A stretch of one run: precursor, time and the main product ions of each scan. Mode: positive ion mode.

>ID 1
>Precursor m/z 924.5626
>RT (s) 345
       m/z     Int. %
  730.5355        100
  924.5638         26
  184.0733         11
$$$$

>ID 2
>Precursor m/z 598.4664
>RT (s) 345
       m/z     Int. %
  598.4659        100
  563.4649         32
  313.2730         29
  339.2877         25
  311.2568         14
  327.2518          5
  581.4742          5
  545.4551          4
  370.3340          4
  282.3159          3
  113.0592          3
  581.5527          2
  233.1855          2
  285.2424          2
$$$$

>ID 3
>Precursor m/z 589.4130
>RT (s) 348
       m/z     Int. %
  589.4159        100
   59.0625         27
  533.3423         25
  533.3832          7
  299.2584          5
  536.4838          4
  536.4491          3
  314.2702          2
  313.2667          2
  313.2815          2
  554.4434          2
  554.4767          2
  173.1360          1
  171.1085          1
$$$$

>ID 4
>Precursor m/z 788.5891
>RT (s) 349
       m/z     Int. %
  730.5344        100
  788.5883         20
  184.0730         18
  603.5292          7
$$$$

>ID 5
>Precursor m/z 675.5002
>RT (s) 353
       m/z     Int. %
  195.0352        100
  184.0742         29
  116.9676          6
  481.4704          6
  134.9770          4
$$$$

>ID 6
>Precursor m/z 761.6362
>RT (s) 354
       m/z     Int. %
  703.5703        100
  184.0731         39
  620.4702          3
$$$$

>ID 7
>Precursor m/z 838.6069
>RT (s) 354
       m/z     Int. %
  780.5498        100
  653.5375         20
  184.0734         13
  652.5349          3
$$$$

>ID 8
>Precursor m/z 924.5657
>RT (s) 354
       m/z     Int. %
  730.5331        100
  924.5613         22
  184.0730         11
$$$$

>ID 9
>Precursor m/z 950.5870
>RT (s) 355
       m/z     Int. %
  756.5491        100
  950.5768         27
  184.0727         10
$$$$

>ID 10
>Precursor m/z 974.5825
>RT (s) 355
       m/z     Int. %
  780.5499        100
  974.5751         26
  184.0728         11
$$$$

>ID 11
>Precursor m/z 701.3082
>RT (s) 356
       m/z     Int. %
  184.0725        100
  560.4753         46
  575.5008          8
  559.4660          8
  683.5332          5
  683.5650          5
  589.5062          3
  560.5132          2
  125.0019          2
$$$$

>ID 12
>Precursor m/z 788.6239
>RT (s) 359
       m/z     Int. %
  603.5333        100
  730.5366         80
  647.5021         67
  788.6165         38
  184.0737         27
$$$$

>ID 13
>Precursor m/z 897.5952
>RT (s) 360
       m/z     Int. %
  703.5721        100
  897.5970         23
  184.0735         20
$$$$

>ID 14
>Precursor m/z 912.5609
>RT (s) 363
       m/z     Int. %
  718.5356        100
  912.5645         32
  184.0732         11
$$$$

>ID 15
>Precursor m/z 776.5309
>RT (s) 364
       m/z     Int. %
  718.5322        100
  591.5311         76
  635.4992         67
  184.0729         39
  577.5150          5
$$$$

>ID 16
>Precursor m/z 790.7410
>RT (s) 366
       m/z     Int. %
  369.3507        100
  649.5048         36
  404.3871         33
  732.5429         18
  605.5380          9
  648.5020          4
  184.0732          3
  607.4672          3
  730.5267          2
  790.7338          2
  647.5024          2
$$$$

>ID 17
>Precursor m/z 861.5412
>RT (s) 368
       m/z     Int. %
  627.5328        100
  861.5435         24
  844.5223         15
  341.3054          5
  120.0214          3
$$$$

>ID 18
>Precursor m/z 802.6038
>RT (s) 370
       m/z     Int. %
  744.5485        100
  184.0732         18
  617.5467          7
$$$$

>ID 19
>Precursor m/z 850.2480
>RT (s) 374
       m/z     Int. %
  850.2455        100
  355.0683         45
  371.0995         34
  445.1175         19
  429.0854         17
  815.2075         13
  281.0496         12
  341.0157         11
  503.1050          8
  266.9977          5
  297.0806          4
  519.1339          4
  577.1259          4
  223.0621          4
$$$$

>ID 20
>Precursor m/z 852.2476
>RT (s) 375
       m/z     Int. %
  852.2401        100
  355.0685         17
  794.5670         16
  817.2057         15
  357.0680         15
  371.1011         13
  373.0979         11
  447.1144         10
  356.0677          9
  653.5461          7
  445.1180          6
  372.1025          6
  431.0842          5
  429.0867          5
$$$$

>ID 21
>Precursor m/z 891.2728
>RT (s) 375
       m/z     Int. %
  631.5542        100
  630.5502         56
  891.2680         35
  833.5842         19
  629.5450         18
  831.5228         15
  629.5797          6
  342.3047          6
   59.0616          4
  184.0746          4
  341.3097          4
  341.2984          3
  343.3080          3
  830.5164          2
$$$$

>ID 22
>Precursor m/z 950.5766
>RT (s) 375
       m/z     Int. %
  756.5469        100
  950.5767         26
  184.0722         10
  755.5331          2
$$$$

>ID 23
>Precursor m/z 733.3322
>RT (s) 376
       m/z     Int. %
  184.0731        100
  185.0756         34
  731.2081         11
  125.0001         10
  184.9632          7
   86.0978          4
  604.5357          3
  497.3418          3
  184.8508          3
$$$$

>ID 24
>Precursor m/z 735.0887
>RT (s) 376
       m/z     Int. %
  184.0735        100
  185.0760         32
  186.0776         15
  720.5502         14
  732.5511         12
  124.9997          4
  733.5565          3
$$$$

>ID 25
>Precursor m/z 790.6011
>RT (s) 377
       m/z     Int. %
  732.5511        100
  184.0734         18
  790.6004         17
  649.5156          8
  605.5489          6
$$$$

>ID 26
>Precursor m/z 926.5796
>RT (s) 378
       m/z     Int. %
  732.5507        100
  926.5789         19
  184.0729         12
$$$$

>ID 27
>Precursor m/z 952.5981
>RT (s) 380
       m/z     Int. %
  758.5657        100
  952.5898         24
  184.0728         11
$$$$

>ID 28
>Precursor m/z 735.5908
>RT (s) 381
       m/z     Int. %
  184.0729        100
  185.0758         44
  186.0770         34
  732.5497          7
  720.5522          5
  187.0802          5
  721.5571          5
  733.2075          4
  733.5512          4
  124.9989          3
$$$$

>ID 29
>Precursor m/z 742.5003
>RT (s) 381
       m/z     Int. %
  601.5071        100
  733.5522         17
  600.5043         16
  734.5560         13
  599.5004         10
  732.5453          9
  184.0723          6
  735.5627          5
  312.2599          2
  313.2678          2
  311.2574          2
$$$$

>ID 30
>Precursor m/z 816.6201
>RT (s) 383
       m/z     Int. %
  758.5664        100
  631.5544         33
  184.0729         16
  630.5501          7
  629.5475          4
  675.5254          3
$$$$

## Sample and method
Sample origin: Homo sapiens
Method: positive mode QTOF
Material: cultured liver cells
Strain: Huh-7
Data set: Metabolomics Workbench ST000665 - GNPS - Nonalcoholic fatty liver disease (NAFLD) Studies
